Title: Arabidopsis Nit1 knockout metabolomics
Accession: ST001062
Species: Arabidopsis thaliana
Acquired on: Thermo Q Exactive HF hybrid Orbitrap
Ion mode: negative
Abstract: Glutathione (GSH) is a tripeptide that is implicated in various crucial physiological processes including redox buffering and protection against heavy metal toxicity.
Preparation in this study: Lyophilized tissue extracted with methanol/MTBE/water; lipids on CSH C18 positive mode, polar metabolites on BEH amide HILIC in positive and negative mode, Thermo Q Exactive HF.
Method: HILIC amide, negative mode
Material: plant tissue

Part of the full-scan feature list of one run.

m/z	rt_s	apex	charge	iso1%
432.188	125	3.1e6	1	20
442.093	125	9.8e5	1	24
103.919	125	5.0e5	-	-
741.472	125	3.7e5	1	37
362.073	125	3.5e5	-	-
299.892	125	3.3e5	-	-
554.366	125	3.2e5	-	-
325.933	125	3.1e5	-	-
163.881	125	2.6e5	-	-
62.250	125	2.6e5	-	-
276.868	125	2.4e5	-	-
374.059	125	1.0e6	-	-
254.015	125	6.0e5	-	-
369.094	125	5.1e5	1	16
101.023	125	4.6e5	-	-
336.879	125	4.2e5	-	-
191.019	125	3.9e5	-	-
247.892	125	3.5e5	-	-
62.581	126	2.4e5	-	-
245.902	126	2.1e5	-	-
61.726	126	2.5e5	-	-
244.897	126	2.1e5	-	-
502.157	127	2.2e5	-	-
430.172	128	9.8e5	1	12
415.100	128	7.0e5	-	-
62.585	128	7.0e5	-	-
61.397	128	6.6e5	-	-
408.152	128	5.9e5	1	15
62.398	128	4.9e5	-	-
239.092	128	4.4e5	-	-
61.580	128	4.3e5	-	-
350.037	128	2.6e5	-	-
322.042	129	4.1e5	-	-
431.193	130	6.3e5	-	-
541.140	130	3.5e5	-	-
112.046	130	3.3e5	-	-
282.011	130	3.2e5	-	-
182.892	130	2.6e5	-	-
61.579	130	2.3e5	-	-
147.029	130	1.8e6	-	-
346.078	130	1.1e6	-	-
340.090	130	4.4e5	-	-
306.011	130	4.3e5	-	-
327.014	131	3.3e5	-	-
61.395	131	1.1e6	-	-
242.900	132	5.7e5	-	-
433.191	132	4.6e5	-	-
159.886	133	2.6e6	-	-
250.892	133	1.6e6	-	-
444.079	133	4.2e5	-	-
383.074	133	2.0e6	1	16
188.903	133	1.7e6	-	-
161.884	133	1.1e6	-	-
359.078	133	6.0e5	-	-
577.157	133	4.5e5	-	-
237.036	134	2.5e6	-	-
432.188	134	1.5e6	-	-
103.919	134	7.7e5	-	-
640.153	134	5.9e5	-	-
159.918	134	3.3e5	-	-
87.008	134	2.2e6	-	-
84.008	134	1.2e6	-	-
420.152	134	8.2e5	-	-
461.088	134	7.7e5	-	-
175.024	134	7.2e5	-	-
116.927	135	4.9e5	-	-
134.894	135	3.6e5	-	-
61.580	137	7.7e5	-	-
403.085	137	5.4e5	-	-
444.079	138	5.9e5	-	-
173.925	138	3.7e5	-	-
99.008	138	3.2e5	-	-
442.093	138	3.1e6	1	17
448.110	138	1.8e6	-	-
61.397	138	1.2e6	-	-
103.919	138	9.7e5	-	-
431.077	138	9.3e5	-	-
282.902	138	9.1e5	-	-
200.020	138	8.2e5	-	-
62.397	138	7.6e5	-	-
61.581	138	7.4e5	-	-
162.913	138	7.1e5	-	-
173.008	138	7.0e5	-	-
146.962	138	2.1e5	-	-
396.105	139	1.8e6	-	-
388.074	140	1.7e6	-	-
415.082	143	2.3e6	1	11
282.902	143	1.1e6	-	-
61.399	143	9.2e5	-	-
293.167	143	8.2e5	-	-
446.167	143	5.4e5	-	-
349.087	143	4.7e5	-	-
61.725	143	4.7e5	-	-
263.016	143	2.1e6	-	-
265.912	143	1.4e6	-	-
406.100	143	9.0e5	-	-
445.092	143	6.4e5	-	-
182.045	143	5.7e5	-	-
173.008	143	5.2e5	-	-
424.136	143	4.8e5	-	-
110.975	143	4.6e5	-	-
159.918	143	3.8e5	-	-
61.400	144	1.3e6	-	-
62.585	144	1.3e6	-	-
286.897	144	1.1e6	-	-
162.913	144	7.7e5	-	-
61.726	144	4.9e5	-	-
480.136	147	1.9e6	1	29
242.899	147	5.5e5	-	-
61.594	149	4.3e5	-	-
62.250	149	6.3e5	-	-
61.726	149	5.6e5	-	-
432.188	149	5.5e5	-	-
444.079	149	4.9e5	-	-
461.088	150	1.4e6	-	-
62.383	150	4.2e5	-	-
144.922	150	2.2e5	-	-
115.920	151	8.0e5	-	-
173.925	151	5.0e5	-	-
103.919	151	1.1e6	-	-
61.398	152	1.2e6	-	-
62.585	152	1.2e6	-	-
242.899	152	6.1e5	-	-
61.580	153	1.0e6	-	-
62.397	153	9.9e5	-	-
346.078	153	2.7e5	-	-
431.077	154	1.9e6	-	-
282.902	154	1.1e6	-	-
116.927	154	9.2e5	-	-
269.907	155	2.6e6	-	-
195.052	155	8.4e5	-	-
149.912	155	6.5e5	-	-
100.932	156	8.3e5	-	-
61.395	156	1.9e6	-	-
62.588	156	1.8e6	-	-
103.919	156	1.5e6	-	-
231.943	156	2.8e5	-	-
60.474	157	4.4e5	-	-
269.943	157	7.6e5	-	-
200.020	158	7.7e5	-	-
432.188	158	3.1e5	-	-
62.587	159	1.7e6	-	-
61.396	159	1.5e6	-	-
387.087	159	8.8e5	-	-
61.580	160	8.1e5	-	-
247.892	160	2.9e5	-	-
250.892	160	2.6e5	-	-
303.887	161	1.4e6	-	-
161.884	161	3.0e5	-	-
446.167	161	9.4e5	-	-
110.975	161	3.1e5	-	-
231.943	162	2.3e5	-	-
61.581	163	1.0e6	-	-
62.397	163	1.2e6	-	-
286.897	164	8.9e5	-	-
335.074	164	7.1e5	-	-
62.251	164	4.7e5	-	-
149.912	165	8.0e5	-	-
162.913	165	7.8e5	-	-
254.016	165	6.1e5	-	-
197.906	165	2.9e5	-	-
144.922	165	5.6e5	-	-
396.105	165	2.7e5	-	-
283.024	165	2.6e5	-	-
124.983	166	2.3e6	-	-
61.398	166	1.4e6	-	-
212.075	166	1.5e6	-	-
61.725	167	6.2e5	-	-
61.581	167	8.1e5	-	-
282.902	168	1.0e6	-	-
173.008	169	5.7e5	-	-
406.099	169	3.3e5	-	-
62.586	170	1.9e6	-	-
415.083	171	5.8e5	-	-
283.024	171	2.8e5	-	-
442.093	172	8.2e5	-	-
164.937	174	3.5e5	-	-
412.082	174	2.6e6	1	14
175.024	175	1.9e6	-	-
247.892	175	3.6e5	-	-
357.156	176	1.6e6	-	-
282.902	176	1.1e6	-	-
345.046	176	1.3e6	-	-
385.114	176	2.7e6	-	-
582.183	176	2.4e6	-	-
103.919	176	2.0e6	-	-
408.042	176	1.3e6	-	-
112.027	176	1.2e6	-	-
112.030	176	1.1e6	-	-
188.903	176	9.4e5	-	-
197.906	176	2.9e5	-	-
269.907	178	2.9e6	-	-
193.910	178	8.6e5	-	-
287.041	178	7.9e5	-	-
144.922	178	2.6e5	-	-
583.187	178	4.1e5	-	-
61.395	179	2.2e6	-	-
335.074	179	3.6e5	-	-
212.075	180	1.0e6	-	-
583.187	181	3.9e5	-	-
